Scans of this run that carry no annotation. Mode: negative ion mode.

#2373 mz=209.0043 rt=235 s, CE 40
59.0138, 23; 61.9885, 7; 124.0073, 13; 127.0016, 11; 201.0711, 40
202.0788, 100; 203.0870, 96

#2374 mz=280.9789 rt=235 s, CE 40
59.0141, 4; 116.9727, 18; 201.0711, 38; 202.0788, 100; 203.0871, 89

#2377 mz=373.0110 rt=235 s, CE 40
59.0139, 46; 127.0014, 53; 141.0170, 39; 201.0717, 41; 202.0788, 97
203.0869, 100

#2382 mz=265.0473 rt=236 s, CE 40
79.9576, 10; 118.0515, 5; 124.0077, 100; 201.0716, 24; 202.0788, 69
203.0871, 76

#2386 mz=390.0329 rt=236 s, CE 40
59.0138, 30; 60.0175, 6; 61.0183, 6; 61.9884, 19; 141.0169, 18
142.0208, 9; 143.0218, 9; 143.9918, 9; 144.0250, 7; 201.0715, 40
202.0788, 99; 203.0872, 100

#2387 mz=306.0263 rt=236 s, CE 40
59.0140, 12; 60.0175, 4; 61.0181, 4; 61.9883, 19; 141.0171, 4
201.0718, 42; 202.0788, 100; 203.0871, 94

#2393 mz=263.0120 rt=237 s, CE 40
59.0139, 18; 141.0180, 5; 201.0718, 50; 202.0788, 100; 203.0871, 98

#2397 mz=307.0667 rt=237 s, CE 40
59.0139, 100; 60.0172, 10; 61.0181, 30; 141.0170, 36; 142.0208, 8
143.0214, 34; 174.0170, 5; 201.0721, 17; 202.0788, 54; 203.0869, 49
307.0667, 12

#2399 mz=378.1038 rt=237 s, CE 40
58.0300, 5; 113.9967, 7; 130.1179, 4; 174.0181, 11; 201.0719, 41
202.0788, 100; 203.0876, 98; 318.0833, 9; 378.1051, 50

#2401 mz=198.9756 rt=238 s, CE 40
74.0249, 77; 116.9727, 38; 118.0514, 100; 180.9811, 35

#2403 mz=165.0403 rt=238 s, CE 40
75.0087, 100; 165.0412, 63

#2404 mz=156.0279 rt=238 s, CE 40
59.0141, 65; 74.0244, 100; 99.0067, 21; 142.1411, 21

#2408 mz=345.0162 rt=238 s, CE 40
59.0139, 48; 141.0170, 49; 201.0714, 36; 202.0788, 100; 203.0870, 90

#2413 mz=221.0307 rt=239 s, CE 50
119.0172, 4; 154.9476, 7; 178.9838, 100; 196.9950, 6; 201.0710, 16
202.0788, 45; 203.0869, 42; 221.0306, 42

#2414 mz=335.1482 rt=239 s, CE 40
89.0247, 13; 201.0719, 40; 202.0788, 99; 203.0868, 100; 209.1546, 35
253.1443, 7

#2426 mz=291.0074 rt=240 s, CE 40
59.0139, 25; 127.0019, 18; 141.0176, 5; 201.0717, 48; 202.0788, 99
203.0871, 100

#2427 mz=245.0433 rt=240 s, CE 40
78.9592, 23; 152.9961, 21; 201.0711, 38; 202.0788, 93; 203.0871, 100
245.0427, 19

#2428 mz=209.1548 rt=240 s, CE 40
59.0142, 13; 61.9886, 17; 79.9576, 6; 124.0077, 43; 127.0017, 6
201.0716, 38; 202.0788, 100; 203.0869, 96; 209.1549, 23

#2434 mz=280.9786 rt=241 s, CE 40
116.9728, 13; 201.0715, 38; 202.0788, 100; 203.0871, 86

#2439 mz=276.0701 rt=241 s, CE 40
75.0087, 19; 135.0300, 66; 201.0720, 31; 202.0788, 100; 203.0871, 83

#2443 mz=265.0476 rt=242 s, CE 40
74.0250, 9; 79.9575, 9; 96.9603, 18; 118.0517, 12; 124.0075, 100
201.0715, 46; 202.0788, 99; 203.0871, 90

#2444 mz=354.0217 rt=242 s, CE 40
59.0138, 29; 63.9625, 26; 64.9704, 5; 108.0126, 51; 141.0172, 19
145.9664, 5; 190.0159, 27; 201.0717, 37; 202.0788, 100; 203.0869, 92

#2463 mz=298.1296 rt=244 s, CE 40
151.0760, 5; 201.0722, 29; 202.0788, 100; 203.0872, 94; 298.1299, 19

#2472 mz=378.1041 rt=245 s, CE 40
113.9963, 6; 174.0177, 11; 198.0410, 6; 201.0719, 43; 202.0788, 99
203.0873, 100; 318.0833, 12; 378.1042, 71

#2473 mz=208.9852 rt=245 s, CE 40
61.9884, 30; 79.9576, 11; 124.0075, 62; 201.0721, 43; 202.0788, 98
203.0869, 100

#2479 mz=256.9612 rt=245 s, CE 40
201.0719, 39; 202.0788, 100; 203.0870, 100; 214.9146, 7; 238.9504, 27
256.9607, 31

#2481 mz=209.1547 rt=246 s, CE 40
61.9884, 20; 72.9933, 5; 124.0076, 60; 201.0715, 36; 202.0788, 100
203.0870, 88; 209.1545, 20

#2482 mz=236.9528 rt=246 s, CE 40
59.0139, 20; 99.9262, 4; 116.9287, 100; 201.0711, 27; 202.0788, 67
203.0871, 60

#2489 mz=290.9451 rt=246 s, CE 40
100.9338, 6; 116.9288, 59; 201.0716, 41; 202.0788, 100; 203.0871, 93

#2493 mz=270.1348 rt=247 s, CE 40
199.1470, 5; 201.0719, 40; 202.0788, 91; 203.0873, 100; 270.1357, 4

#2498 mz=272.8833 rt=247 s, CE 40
116.9286, 74; 201.0712, 40; 202.0788, 100; 202.1028, 5; 203.0870, 91
272.8836, 18

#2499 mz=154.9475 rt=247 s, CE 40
60.5778, 23; 74.0250, 100

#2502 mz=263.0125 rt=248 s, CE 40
59.0140, 24; 141.0176, 9; 201.0719, 42; 202.0788, 99; 203.0872, 100

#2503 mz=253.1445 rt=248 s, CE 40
201.0713, 44; 202.0788, 99; 203.0869, 100; 209.1558, 10

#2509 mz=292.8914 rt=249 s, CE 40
135.0299, 8; 201.0712, 44; 202.0788, 96; 203.0871, 100; 220.1464, 4
221.1550, 9; 236.1053, 6; 274.8815, 23

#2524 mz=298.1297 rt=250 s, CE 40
201.0713, 47; 202.0788, 100; 203.0868, 97; 298.1320, 15

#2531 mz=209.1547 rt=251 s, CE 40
61.9885, 11; 72.9931, 11; 79.9570, 5; 124.0074, 28; 201.0707, 36
202.0788, 95; 203.0866, 100; 209.1548, 31

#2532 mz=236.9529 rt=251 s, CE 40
59.0139, 39; 100.9338, 4; 116.9286, 93; 162.0704, 4; 162.9169, 5
201.0711, 44; 202.0788, 100; 203.0872, 95

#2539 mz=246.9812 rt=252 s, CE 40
59.0139, 23; 141.0172, 8; 201.0714, 42; 202.0788, 100; 202.1029, 6
203.0871, 88

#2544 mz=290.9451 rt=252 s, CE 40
100.9338, 7; 116.9287, 55; 201.0719, 30; 202.0788, 100; 203.0871, 87

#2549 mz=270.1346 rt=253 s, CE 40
138.0692, 5; 201.0716, 34; 202.0788, 99; 203.0868, 100; 270.1350, 6

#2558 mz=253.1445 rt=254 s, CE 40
201.0713, 41; 202.0788, 92; 203.0869, 100; 209.1552, 12

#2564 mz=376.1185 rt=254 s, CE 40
128.0360, 6; 143.0466, 10; 201.0711, 48; 202.0788, 100; 203.0868, 100
272.0889, 5; 306.0779, 6

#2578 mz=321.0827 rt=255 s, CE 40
59.0141, 8; 113.9967, 5; 141.0171, 5; 174.0173, 8; 201.0718, 34
202.0788, 100; 203.0872, 90; 261.0630, 5; 321.0831, 31

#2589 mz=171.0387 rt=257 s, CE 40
74.0248, 100; 145.0271, 5

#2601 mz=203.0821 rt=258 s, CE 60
59.0141, 21; 127.0517, 14; 145.0620, 46; 201.0716, 100

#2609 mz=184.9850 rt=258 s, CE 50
97.9893, 49; 109.1292, 52; 118.9926, 100; 184.9849, 65

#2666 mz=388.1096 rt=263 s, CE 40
61.9885, 11; 131.0467, 6; 201.0717, 44; 202.0788, 100; 203.0870, 94

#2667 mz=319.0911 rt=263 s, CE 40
61.9884, 100; 201.0715, 19; 202.0788, 46; 203.0870, 44

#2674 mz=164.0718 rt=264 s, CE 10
147.0445, 15; 164.0718, 100

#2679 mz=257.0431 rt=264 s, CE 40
59.0139, 100; 122.9858, 5; 201.0715, 18; 202.0788, 36; 203.0871, 40

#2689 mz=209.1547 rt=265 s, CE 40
72.9934, 7; 201.0713, 38; 202.0788, 100; 202.1028, 5; 203.0867, 93
209.1546, 45

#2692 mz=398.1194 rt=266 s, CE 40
59.0139, 62; 141.0169, 32; 201.0714, 49; 202.0788, 100; 203.0870, 100

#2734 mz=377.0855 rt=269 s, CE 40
59.0140, 5; 119.0346, 4; 131.0462, 7; 179.0564, 6; 201.0713, 46
202.0788, 100; 203.0869, 94; 221.0662, 10; 343.2315, 5; 377.0862, 5

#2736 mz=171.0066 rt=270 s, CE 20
72.0323, 8; 78.9591, 100; 96.9704, 8; 127.0768, 9; 171.0083, 52

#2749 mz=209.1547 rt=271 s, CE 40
61.9884, 7; 124.0079, 7; 201.0717, 43; 202.0788, 97; 203.0871, 100
209.1544, 26

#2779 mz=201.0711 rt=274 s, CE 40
59.0138, 100; 78.9590, 20; 157.0363, 7; 201.0716, 64

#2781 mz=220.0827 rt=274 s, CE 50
59.0139, 22; 201.0713, 45; 202.0788, 100; 202.1030, 4; 203.0870, 92

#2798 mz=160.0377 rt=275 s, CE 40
66.0100, 23; 115.9502, 14; 116.9284, 15; 117.9288, 32; 118.0160, 9
133.0267, 100; 160.0390, 71

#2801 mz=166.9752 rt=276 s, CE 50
75.0088, 19; 78.9593, 55; 106.9188, 39; 138.9525, 100; 148.9729, 95

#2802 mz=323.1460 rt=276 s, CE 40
59.0141, 13; 201.0717, 38; 202.0788, 92; 203.0872, 100; 323.1454, 15

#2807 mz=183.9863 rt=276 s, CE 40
61.9884, 100; 71.0141, 36; 99.0088, 77; 133.8494, 5

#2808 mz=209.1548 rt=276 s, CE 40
75.0090, 6; 124.0075, 7; 201.0713, 37; 202.0788, 100; 203.0869, 82
209.1547, 17

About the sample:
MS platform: Thermo Orbitrap Exploris 120
Sample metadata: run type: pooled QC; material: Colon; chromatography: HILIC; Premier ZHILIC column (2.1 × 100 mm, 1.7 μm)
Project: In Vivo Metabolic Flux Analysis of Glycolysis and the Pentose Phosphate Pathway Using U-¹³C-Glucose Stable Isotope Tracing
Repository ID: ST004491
